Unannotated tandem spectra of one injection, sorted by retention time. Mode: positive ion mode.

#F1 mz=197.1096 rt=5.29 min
m/z & relative abundance (%) \\
154.050 & 100 \\
98.031 & 83 \\
70.032 & 52 \\
124.085 & 46 \\
169.111 & 37 \\
197.110 & 37 \\
72.048 & 29 \\
141.115 & 22 \\
153.043 & 19 \\
100.047 & 9 \\
111.999 & 8 \\
99.037 & 8 \\
125.048 & 6 \\
137.046 & 5 \\
96.051 & 5 \\
155.053 & 5 \\

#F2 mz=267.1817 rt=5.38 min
m/z & relative abundance (%) \\
267.182 & 100 \\
130.976 & 19 \\
148.990 & 15 \\
126.009 & 10 \\
110.979 & 8 \\
139.017 & 8 \\
211.125 & 7 \\
176.983 & 6 \\
98.007 & 5 \\

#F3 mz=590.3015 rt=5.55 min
m/z & relative abundance (%) \\
311.284 & 100 \\
312.288 & 14 \\
244.066 & 11 \\
547.288 & 8 \\
310.294 & 4 \\

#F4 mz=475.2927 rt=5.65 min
m/z & relative abundance (%) \\
251.032 & 100 \\
307.098 & 82 \\
363.163 & 65 \\
308.101 & 21 \\
364.168 & 17 \\
252.034 & 16 \\
419.229 & 5 \\

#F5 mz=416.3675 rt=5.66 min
m/z & relative abundance (%) \\
311.282 & 100 \\
132.077 & 86 \\
251.031 & 31 \\
312.286 & 25 \\
416.367 & 19 \\
133.080 & 17 \\
307.099 & 13 \\
88.044 & 11 \\
114.064 & 9 \\
150.090 & 8 \\
283.251 & 8 \\
313.289 & 6 \\
211.125 & 5 \\
217.111 & 4 \\
299.246 & 4 \\
363.168 & 4 \\

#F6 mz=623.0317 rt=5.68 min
m/z & relative abundance (%) \\
540.004 & 100 \\
623.032 & 86 \\
477.986 & 36 \\
558.015 & 33 \\
393.964 & 25 \\
475.990 & 22 \\
455.982 & 20 \\
413.970 & 15 \\
415.966 & 14 \\
331.943 & 12 \\
351.951 & 10 \\
541.006 & 9 \\
289.932 & 7 \\
457.978 & 6 \\
291.927 & 5 \\
353.945 & 5 \\
269.924 & 5 \\
125.966 & 4 \\
290.915 & 4 \\
333.941 & 4 \\
395.958 & 4 \\
478.984 & 4 \\

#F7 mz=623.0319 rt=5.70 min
m/z & relative abundance (%) \\
540.003 & 100 \\
623.031 & 85 \\
477.985 & 43 \\
558.014 & 34 \\
393.963 & 25 \\
475.989 & 22 \\
455.982 & 20 \\
415.965 & 16 \\
413.970 & 15 \\
331.944 & 14 \\
541.004 & 10 \\
351.951 & 10 \\
289.930 & 8 \\
457.979 & 7 \\
269.923 & 5 \\
329.947 & 5 \\
287.935 & 4 \\
395.960 & 4 \\
274.919 & 4 \\
353.946 & 4 \\
373.957 & 4 \\
349.954 & 4 \\

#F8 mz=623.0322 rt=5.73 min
m/z & relative abundance (%) \\
540.004 & 100 \\
623.032 & 86 \\
477.985 & 40 \\
558.014 & 33 \\
393.964 & 28 \\
475.990 & 25 \\
455.982 & 19 \\
413.971 & 16 \\
415.966 & 15 \\
331.943 & 14 \\
351.952 & 10 \\
541.006 & 9 \\
289.930 & 8 \\
457.979 & 6 \\
291.927 & 5 \\
353.946 & 5 \\
373.956 & 5 \\
125.966 & 5 \\
290.915 & 5 \\
333.939 & 4 \\
478.981 & 4 \\
287.935 & 4 \\

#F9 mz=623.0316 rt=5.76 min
m/z & relative abundance (%) \\
540.003 & 100 \\
623.031 & 81 \\
477.985 & 36 \\
558.014 & 33 \\
475.990 & 23 \\
393.964 & 23 \\
455.983 & 20 \\
413.971 & 16 \\
415.967 & 15 \\
331.944 & 13 \\
541.005 & 10 \\
351.952 & 8 \\
289.931 & 7 \\
457.978 & 7 \\
353.948 & 5 \\
287.936 & 5 \\
269.923 & 5 \\
395.960 & 5 \\
373.955 & 4 \\
290.915 & 4 \\
329.948 & 4 \\
291.927 & 4 \\

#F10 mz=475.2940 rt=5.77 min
m/z & relative abundance (%) \\
251.033 & 100 \\
307.099 & 95 \\
363.164 & 75 \\
308.101 & 26 \\
364.167 & 19 \\
252.035 & 19 \\
365.169 & 5 \\
225.023 & 5 \\
381.175 & 5 \\
79.022 & 4 \\

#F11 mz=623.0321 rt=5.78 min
m/z & relative abundance (%) \\
540.004 & 100 \\
623.032 & 86 \\
477.985 & 44 \\
558.016 & 32 \\
475.990 & 25 \\
393.964 & 24 \\
455.982 & 23 \\
415.966 & 16 \\
413.971 & 16 \\
331.945 & 13 \\
351.950 & 11 \\
541.007 & 9 \\
289.931 & 8 \\
457.977 & 7 \\
291.926 & 6 \\
290.916 & 5 \\
125.966 & 5 \\
269.923 & 5 \\
287.935 & 5 \\
353.948 & 4 \\
395.959 & 4 \\
373.957 & 4 \\
333.940 & 4 \\
478.981 & 4 \\

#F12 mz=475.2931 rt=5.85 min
m/z & relative abundance (%) \\
251.032 & 100 \\
307.098 & 82 \\
363.163 & 51 \\
308.103 & 15 \\
252.036 & 14 \\
364.167 & 12 \\

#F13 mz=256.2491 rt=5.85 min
m/z & relative abundance (%) \\
256.249 & 100 \\
88.046 & 13 \\
102.063 & 12 \\
116.080 & 7 \\
74.028 & 3 \\
100.046 & 3 \\
148.987 & 3 \\
214.198 & 3 \\
79.022 & 2 \\
144.115 & 2 \\

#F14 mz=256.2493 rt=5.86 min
m/z & relative abundance (%) \\
256.249 & 100 \\
102.062 & 13 \\
88.044 & 11 \\
74.027 & 5 \\
116.081 & 5 \\
172.148 & 3 \\
130.100 & 3 \\
158.132 & 3 \\
155.038 & 3 \\
95.056 & 3 \\
144.113 & 2 \\
85.033 & 2 \\
214.200 & 2 \\

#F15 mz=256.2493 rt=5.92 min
m/z & relative abundance (%) \\
256.249 & 100 \\
102.062 & 17 \\
88.045 & 15 \\
116.080 & 8 \\
95.057 & 7 \\
121.074 & 7 \\
200.182 & 5 \\
93.039 & 4 \\
130.097 & 4 \\
172.151 & 3 \\
83.054 & 3 \\
130.974 & 3 \\

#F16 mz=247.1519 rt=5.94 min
m/z & relative abundance (%) \\
124.060 & 100 \\
154.051 & 36 \\
148.063 & 32 \\
120.054 & 28 \\
98.031 & 10 \\
165.093 & 10 \\
125.063 & 9 \\
107.032 & 8 \\
103.026 & 5 \\
153.046 & 5 \\

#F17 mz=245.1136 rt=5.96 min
m/z & relative abundance (%) \\
124.061 & 100 \\
154.052 & 33 \\
120.053 & 23 \\
148.064 & 11 \\
98.030 & 8 \\
103.028 & 7 \\
70.032 & 6 \\
125.064 & 6 \\
125.044 & 5 \\
66.001 & 5 \\
144.034 & 5 \\

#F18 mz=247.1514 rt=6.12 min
m/z & relative abundance (%) \\
124.061 & 100 \\
120.055 & 38 \\
148.064 & 34 \\
154.052 & 15 \\
98.030 & 13 \\
165.092 & 7 \\
107.031 & 6 \\
105.042 & 5 \\
149.063 & 5 \\
217.117 & 4 \\

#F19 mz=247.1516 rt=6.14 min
m/z & relative abundance (%) \\
124.061 & 100 \\
120.054 & 30 \\
148.062 & 23 \\
154.051 & 17 \\
98.031 & 16 \\
125.064 & 14 \\
107.032 & 9 \\
83.027 & 7 \\
165.089 & 5 \\
135.052 & 5 \\
172.091 & 5 \\
153.046 & 4 \\

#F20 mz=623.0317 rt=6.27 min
m/z & relative abundance (%) \\
540.004 & 100 \\
623.032 & 82 \\
477.986 & 39 \\
558.015 & 33 \\
393.964 & 24 \\
475.990 & 24 \\
455.984 & 18 \\
413.971 & 16 \\
331.944 & 13 \\
415.966 & 13 \\
541.007 & 9 \\
351.951 & 9 \\
289.933 & 8 \\
457.978 & 6 \\
291.927 & 5 \\
269.923 & 5 \\
287.935 & 5 \\
353.946 & 4 \\
125.966 & 4 \\
373.957 & 4 \\
329.948 & 4 \\
290.915 & 4 \\

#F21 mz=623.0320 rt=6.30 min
m/z & relative abundance (%) \\
540.004 & 100 \\
623.032 & 88 \\
477.985 & 43 \\
558.015 & 33 \\
393.964 & 23 \\
475.989 & 23 \\
455.983 & 20 \\
415.966 & 17 \\
413.971 & 15 \\
331.944 & 13 \\
541.007 & 11 \\
289.930 & 9 \\
351.952 & 8 \\
457.979 & 7 \\
395.959 & 5 \\
373.957 & 5 \\
125.966 & 5 \\
269.924 & 5 \\
353.947 & 5 \\
329.947 & 5 \\
287.935 & 5 \\
333.940 & 4 \\
290.915 & 4 \\

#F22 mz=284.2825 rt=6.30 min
m/z & relative abundance (%) \\
284.282 & 100 \\
88.045 & 15 \\
102.062 & 11 \\
97.073 & 4 \\
95.055 & 4 \\
74.028 & 4 \\
130.095 & 3 \\
135.094 & 3 \\
116.081 & 3 \\
172.147 & 2 \\
121.074 & 2 \\
100.049 & 2 \\

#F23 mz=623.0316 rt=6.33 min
m/z & relative abundance (%) \\
540.004 & 100 \\
623.031 & 87 \\
477.985 & 37 \\
558.015 & 32 \\
475.990 & 24 \\
393.964 & 22 \\
455.982 & 20 \\
413.970 & 15 \\
415.966 & 13 \\
331.943 & 13 \\
351.952 & 9 \\
541.006 & 9 \\
289.931 & 7 \\
457.978 & 6 \\
353.946 & 6 \\
395.959 & 5 \\
291.929 & 5 \\
269.924 & 5 \\
290.914 & 5 \\
373.954 & 4 \\
287.934 & 4 \\
559.020 & 4 \\

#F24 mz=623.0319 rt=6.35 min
m/z & relative abundance (%) \\
540.004 & 100 \\
623.031 & 83 \\
477.985 & 39 \\
558.016 & 30 \\
475.990 & 22 \\
393.964 & 22 \\
455.983 & 18 \\
413.970 & 14 \\
415.967 & 14 \\
331.943 & 13 \\
541.007 & 9 \\
351.951 & 9 \\
289.932 & 7 \\
287.936 & 6 \\
457.979 & 6 \\
290.915 & 5 \\
291.927 & 5 \\
353.946 & 5 \\
329.948 & 4 \\
269.923 & 4 \\

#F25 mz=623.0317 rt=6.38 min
m/z & relative abundance (%) \\
540.004 & 100 \\
623.031 & 83 \\
477.985 & 35 \\
558.015 & 32 \\
393.963 & 24 \\
475.990 & 23 \\
455.983 & 19 \\
415.967 & 14 \\
413.971 & 14 \\
331.944 & 11 \\
541.007 & 10 \\
351.952 & 8 \\
289.931 & 8 \\
457.979 & 6 \\
291.927 & 5 \\
125.966 & 4 \\
269.924 & 4 \\
395.960 & 4 \\
373.958 & 4 \\

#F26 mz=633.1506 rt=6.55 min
m/z & relative abundance (%) \\
633.152 & 100 \\
357.060 & 20 \\
301.048 & 14 \\
355.061 & 13 \\
286.994 & 12 \\
356.061 & 12 \\
284.998 & 10 \\
299.049 & 10 \\
300.048 & 8 \\
361.023 & 7 \\
223.044 & 7 \\
358.063 & 7 \\
225.028 & 6 \\
224.047 & 6 \\
285.994 & 6 \\
167.033 & 5 \\
373.087 & 4 \\
359.056 & 4 \\
226.024 & 4 \\
266.984 & 3 \\
343.019 & 3 \\
283.033 & 3 \\
149.022 & 3 \\
281.036 & 3 \\
431.077 & 3 \\
268.975 & 2 \\
372.093 & 2 \\

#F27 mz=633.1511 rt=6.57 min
m/z & relative abundance (%) \\
633.151 & 100 \\
357.062 & 26 \\
355.059 & 16 \\
284.996 & 12 \\
299.048 & 12 \\
223.045 & 10 \\
301.049 & 10 \\
286.999 & 9 \\
356.059 & 8 \\
300.053 & 8 \\
225.042 & 8 \\
225.028 & 8 \\
224.051 & 7 \\
358.058 & 6 \\
360.022 & 6 \\
226.034 & 6 \\
286.000 & 5 \\
373.092 & 5 \\
281.037 & 5 \\
268.983 & 4 \\
341.014 & 4 \\
359.021 & 4 \\
149.021 & 4 \\
287.996 & 4 \\
73.014 & 4 \\
361.012 & 3 \\
283.041 & 3 \\
302.047 & 3 \\
167.035 & 3 \\
168.033 & 2 \\
282.043 & 2 \\
266.991 & 2 \\
227.034 & 2 \\
207.016 & 2 \\
359.060 & 2 \\

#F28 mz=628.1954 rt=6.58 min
m/z & relative abundance (%) \\
355.061 & 100 \\
299.051 & 53 \\
223.047 & 52 \\
284.997 & 50 \\
356.061 & 46 \\
359.022 & 33 \\
357.060 & 25 \\
225.027 & 23 \\
224.049 & 21 \\
281.040 & 18 \\
371.095 & 17 \\
300.050 & 16 \\
285.998 & 15 \\
625.031 & 14 \\
360.019 & 13 \\
341.005 & 11 \\
301.045 & 11 \\
73.014 & 11 \\
372.100 & 10 \\
149.020 & 10 \\
373.077 & 9 \\
266.985 & 9 \\
429.084 & 9 \\
361.020 & 9 \\
167.033 & 8 \\
303.011 & 7 \\
430.081 & 7 \\
227.025 & 7 \\
625.289 & 6 \\
286.992 & 6 \\
283.251 & 6 \\
226.029 & 5 \\
298.075 & 4 \\
374.077 & 4 \\
207.012 & 4 \\
297.067 & 4 \\

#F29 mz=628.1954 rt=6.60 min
m/z & relative abundance (%) \\
355.062 & 100 \\
299.050 & 55 \\
223.047 & 51 \\
284.998 & 51 \\
356.062 & 32 \\
225.027 & 24 \\
357.058 & 21 \\
359.021 & 18 \\
625.036 & 18 \\
266.986 & 18 \\
300.050 & 17 \\
371.093 & 16 \\
285.996 & 15 \\
224.051 & 14 \\
73.014 & 13 \\
360.021 & 12 \\
281.040 & 11 \\
429.088 & 11 \\
301.050 & 10 \\
167.036 & 10 \\
372.096 & 8 \\
149.021 & 8 \\
286.994 & 8 \\
341.008 & 7 \\
297.069 & 7 \\
303.011 & 6 \\
207.016 & 6 \\
358.062 & 5 \\
430.083 & 5 \\
282.034 & 5 \\
625.282 & 4 \\
227.026 & 4 \\

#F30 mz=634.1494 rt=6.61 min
m/z & relative abundance (%) \\
634.150 & 100 \\
225.044 & 22 \\
356.065 & 20 \\
224.046 & 18 \\
358.058 & 16 \\
357.062 & 16 \\
374.070 & 9 \\

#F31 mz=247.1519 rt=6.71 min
m/z & relative abundance (%) \\
124.061 & 100 \\
148.064 & 25 \\
120.054 & 17 \\
154.052 & 12 \\
98.031 & 9 \\
125.065 & 7 \\
165.093 & 6 \\
83.029 & 6 \\
189.095 & 6 \\
149.069 & 5 \\
172.091 & 4 \\

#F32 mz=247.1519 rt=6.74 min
m/z & relative abundance (%) \\
124.060 & 100 \\
148.064 & 30 \\
120.054 & 26 \\
154.051 & 14 \\
107.030 & 12 \\
165.090 & 12 \\
91.024 & 6 \\

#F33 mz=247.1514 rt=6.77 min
m/z & relative abundance (%) \\
124.061 & 100 \\
148.064 & 34 \\
154.050 & 18 \\
120.053 & 11 \\
107.033 & 10 \\
165.092 & 9 \\
125.065 & 8 \\
83.028 & 6 \\
98.032 & 5 \\
149.065 & 4 \\

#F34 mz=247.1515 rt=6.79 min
m/z & relative abundance (%) \\
124.061 & 100 \\
148.063 & 28 \\
154.051 & 12 \\
120.054 & 12 \\
107.033 & 7 \\
165.090 & 6 \\

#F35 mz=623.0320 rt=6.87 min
m/z & relative abundance (%) \\
540.004 & 100 \\
623.032 & 82 \\
477.985 & 37 \\
558.015 & 33 \\
475.989 & 23 \\
393.963 & 22 \\
455.983 & 20 \\
413.970 & 14 \\
415.967 & 14 \\
331.944 & 12 \\
351.951 & 9 \\
541.006 & 8 \\
289.931 & 8 \\
457.978 & 6 \\
373.956 & 4 \\
291.927 & 4 \\
333.940 & 4 \\
290.915 & 4 \\
353.947 & 4 \\
269.924 & 4 \\
395.959 & 4 \\

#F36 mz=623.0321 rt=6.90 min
m/z & relative abundance (%) \\
540.004 & 100 \\
623.031 & 81 \\
477.986 & 37 \\
558.016 & 30 \\
475.990 & 22 \\
393.964 & 22 \\
455.983 & 20 \\
413.971 & 16 \\
415.967 & 13 \\
331.944 & 13 \\
351.952 & 9 \\
541.007 & 9 \\
457.979 & 7 \\
289.931 & 7 \\
353.945 & 5 \\
373.955 & 5 \\
287.936 & 5 \\
269.924 & 5 \\
395.959 & 4 \\
290.916 & 4 \\
291.927 & 4 \\
333.940 & 4 \\

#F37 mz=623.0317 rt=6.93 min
m/z & relative abundance (%) \\
540.003 & 100 \\
623.032 & 85 \\
477.986 & 40 \\
558.014 & 32 \\
393.964 & 24 \\
475.991 & 23 \\
455.982 & 21 \\
413.970 & 15 \\
415.968 & 13 \\
331.944 & 12 \\
541.007 & 9 \\
351.951 & 9 \\
289.931 & 8 \\
457.979 & 7 \\
333.939 & 5 \\
373.956 & 4 \\
353.947 & 4 \\
291.927 & 4 \\
125.966 & 4 \\
395.959 & 4 \\

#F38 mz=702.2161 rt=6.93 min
m/z & relative abundance (%) \\
355.061 & 100 \\
299.051 & 62 \\
359.020 & 53 \\
356.061 & 42 \\
223.046 & 42 \\
284.998 & 30 \\
357.060 & 21 \\
225.026 & 19 \\
429.081 & 18 \\
371.094 & 18 \\
300.049 & 17 \\
360.021 & 15 \\
341.011 & 14 \\
281.039 & 13 \\
149.021 & 12 \\
224.048 & 12 \\
361.016 & 11 \\
285.996 & 10 \\
73.015 & 10 \\
430.083 & 10 \\
266.987 & 9 \\
282.040 & 9 \\
297.069 & 9 \\
301.049 & 8 \\
358.059 & 7 \\
167.036 & 7 \\
561.490 & 7 \\
373.081 & 7 \\
286.997 & 6 \\
445.114 & 6 \\
91.027 & 5 \\
207.016 & 5 \\
362.017 & 5 \\
372.092 & 5 \\
303.012 & 5 \\
446.115 & 4 \\

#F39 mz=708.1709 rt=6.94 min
m/z & relative abundance (%) \\
708.171 & 100 \\
357.058 & 17 \\
571.469 & 13 \\
163.987 & 13 \\
549.484 & 12 \\
299.243 & 11 \\
358.055 & 8 \\
356.064 & 8 \\
286.994 & 7 \\
537.493 & 7 \\
669.451 & 7 \\
285.001 & 7 \\
361.011 & 7 \\
299.049 & 6 \\
300.048 & 6 \\
223.046 & 6 \\
225.039 & 6 \\
355.055 & 6 \\
120.939 & 5 \\
431.077 & 5 \\
313.262 & 5 \\
301.046 & 5 \\
359.022 & 5 \\
535.469 & 4 \\
359.050 & 4 \\
413.199 & 4 \\
360.026 & 4 \\
589.489 & 4 \\
362.019 & 3 \\
432.078 & 3 \\
167.032 & 3 \\
705.502 & 3 \\
227.024 & 3 \\
363.021 & 3 \\
563.510 & 3 \\
302.057 & 3 \\

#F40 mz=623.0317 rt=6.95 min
m/z & relative abundance (%) \\
540.003 & 100 \\
623.032 & 85 \\
477.985 & 39 \\
558.016 & 32 \\
475.989 & 24 \\
393.964 & 21 \\
455.982 & 19 \\
413.970 & 15 \\
331.944 & 13 \\
415.966 & 12 \\
351.950 & 9 \\
541.007 & 8 \\
289.930 & 8 \\
457.980 & 6 \\
329.948 & 5 \\
373.956 & 4 \\
125.966 & 4 \\
353.946 & 4 \\
333.940 & 4 \\
478.984 & 4 \\
395.960 & 4 \\

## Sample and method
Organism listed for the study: Skin microbe isolates
MS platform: impact HD
Extract: SPE HLB, 100% MeOH elution
Material: culture extract of skin isolate
Setting: human skin isolate
Medium: TSB
Project: Human Skin Microbiome Isolates
Repository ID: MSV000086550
